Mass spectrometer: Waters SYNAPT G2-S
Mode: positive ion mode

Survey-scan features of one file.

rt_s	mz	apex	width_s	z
266	317.111	1.7e4	9	1
269	281.149	1.2e4	8	1
270	269.111	1.4e4	8	1
271	247.129	1.6e4	8	1
279	243.134	4.0e4	8	1
279	311.124	2.8e4	9	1
279	283.126	1.4e4	9	1
291	232.154	1.1e4	10	1
298	281.149	1.4e4	7	-
306	223.108	1.9e4	8	-
307	120.081	1.9e4	11	1
307	245.090	1.1e4	9	1
323	229.155	1.9e4	10	1
324	249.085	1.4e4	18	-
330	220.118	2.1e4	7	-
330	242.100	1.8e4	7	1
330	253.118	1.7e4	7	1
333	383.203	2.5e4	10	1
336	231.170	2.6e4	7	1
341	379.158	1.0e4	6	1
341	357.176	9.5e3	7	1
346	276.170	1.5e4	7	1
348	242.186	2.8e4	12	1
350	231.170	4.0e4	5	1
352	205.097	1.9e4	21	1
353	188.071	3.5e6	11	1
353	146.060	8.0e5	11	1
353	144.081	3.0e5	11	1
353	118.065	1.4e5	11	1
353	170.060	1.4e5	10	1
353	159.092	7.4e4	11	-
353	143.073	5.3e4	10	-
353	132.081	3.2e4	11	1
353	142.065	3.2e4	11	-
353	160.076	2.2e4	10	1
353	117.057	9.6e3	11	-
354	227.079	4.3e4	46	1
354	130.065	1.0e4	13	-
362	279.134	4.8e4	6	1
367	371.228	1.1e5	6	1
368	654.095	1.0e4	10	1
371	464.247	2.3e4	6	1
371	442.266	9.4e3	6	1
375	561.251	2.4e4	5	1
375	433.192	1.4e4	10	1
375	583.233	1.3e4	5	1
381	380.192	2.6e4	5	1
381	499.748	1.8e4	4	2
381	281.113	1.8e4	6	1
385	347.679	1.2e4	5	-
385	332.218	1.0e4	6	1
385	385.219	1.0e4	7	-
387	270.192	1.5e5	8	1
387	285.134	5.2e4	5	1
387	383.229	1.8e4	13	1
388	399.235	1.0e5	6	1
388	401.724	1.5e4	6	2
389	304.177	6.3e4	6	1
390	295.165	1.3e5	5	1
390	458.689	4.1e4	5	2
390	277.118	3.1e4	6	1
390	317.147	1.7e4	6	-
390	379.170	9.5e3	10	2
391	322.137	9.4e3	6	-
394	393.175	1.7e4	8	1
395	263.141	5.0e4	6	1
395	251.100	2.2e4	5	-
395	508.202	1.1e4	7	-
396	629.289	1.0e4	6	-
396	348.177	9.6e3	5	1
397	444.292	1.3e4	10	1
398	358.198	1.2e4	9	-
399	229.155	1.1e5	20	1
399	478.264	3.7e4	5	1
399	116.071	2.4e4	20	-
399	456.281	2.0e4	4	-
399	251.137	1.4e4	20	1
399	318.166	1.4e4	6	-
400	231.170	1.4e5	5	1
400	253.152	2.9e4	6	1
400	552.288	1.4e4	9	2
400	514.262	1.1e4	8	1
400	575.304	9.9e3	5	1
400	371.229	9.3e3	12	-
401	295.148	2.9e4	7	-
401	527.293	2.2e4	5	-
401	330.202	1.2e4	13	-
401	488.271	1.1e4	6	1
401	510.253	9.5e3	7	-
402	379.159	1.4e4	8	-
402	391.207	1.2e4	18	1
403	383.198	2.2e4	7	2
403	563.785	1.5e4	6	2
403	261.144	1.1e4	4	-
404	819.344	9.1e5	5	1
404	410.175	2.2e5	5	2
404	658.275	2.2e5	5	1
404	160.043	1.2e5	5	1
404	162.076	1.1e5	5	-
404	163.108	9.8e4	5	-
